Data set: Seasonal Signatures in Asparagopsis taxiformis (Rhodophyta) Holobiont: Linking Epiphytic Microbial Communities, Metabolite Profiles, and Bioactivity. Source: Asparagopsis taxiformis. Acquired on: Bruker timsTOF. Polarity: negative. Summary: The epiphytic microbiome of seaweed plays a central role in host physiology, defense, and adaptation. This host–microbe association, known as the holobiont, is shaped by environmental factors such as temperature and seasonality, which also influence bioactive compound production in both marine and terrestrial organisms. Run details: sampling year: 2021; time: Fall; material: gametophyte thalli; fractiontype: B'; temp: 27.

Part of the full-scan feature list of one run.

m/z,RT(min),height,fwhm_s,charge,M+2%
158.9443,0.27,1.2e3,7,-,-
129.0191,0.47,3.0e3,9,-,-
151.0040,0.50,3.1e3,9,-,-
127.0035,0.50,2.5e3,9,-,-
294.6893,0.59,2.2e3,18,-,-
302.7885,0.59,2.0e3,18,-,-
186.8990,0.68,1.4e3,11,-,-
255.2333,0.72,1.4e3,15,-,-
312.8360,0.74,2.3e3,19,-,-
200.8764,0.74,1.2e3,8,-,-
266.8487,0.78,1.5e3,12,-,-
354.8285,0.80,2.4e3,23,-,-
308.8405,0.80,2.1e3,26,-,-
384.7403,0.82,2.4e3,29,-,-
198.8785,0.82,1.5e3,16,-,-
352.8307,0.84,1.9e3,11,-,-
466.7810,0.84,1.1e3,8,-,-
400.7543,0.92,1.5e3,13,-,-
257.8493,0.99,1.9e3,25,-,-
256.9025,1.13,3.0e3,155,-,-
128.8933,1.14,1.3e3,10,-,-
296.8954,1.14,1.3e3,13,-,-
178.8941,1.14,1.3e3,17,-,-
176.8963,1.18,1.4e3,20,-,-
122.9676,1.23,1.1e3,9,-,-
198.9179,1.30,2.1e3,187,-,-
228.9320,1.40,1.8e3,9,-,-
296.8949,1.40,1.4e3,10,-,-
176.8961,1.50,1.4e3,27,-,-
178.8940,1.50,1.2e3,16,-,-
194.9058,1.56,1.2e3,12,-,-
201.0256,1.59,2.4e3,126,-,-
228.9317,1.61,1.3e3,8,-,-
278.8845,1.74,1.7e3,131,-,-
122.9672,1.79,1.5e3,21,-,-
369.8349,1.92,1.7e3,141,-,-
120.9098,1.93,1.4e3,10,-,-
206.9500,1.97,1.3e3,15,-,-
230.8306,2.15,1.5e3,25,-,-
398.8417,2.17,1.1e3,11,-,-
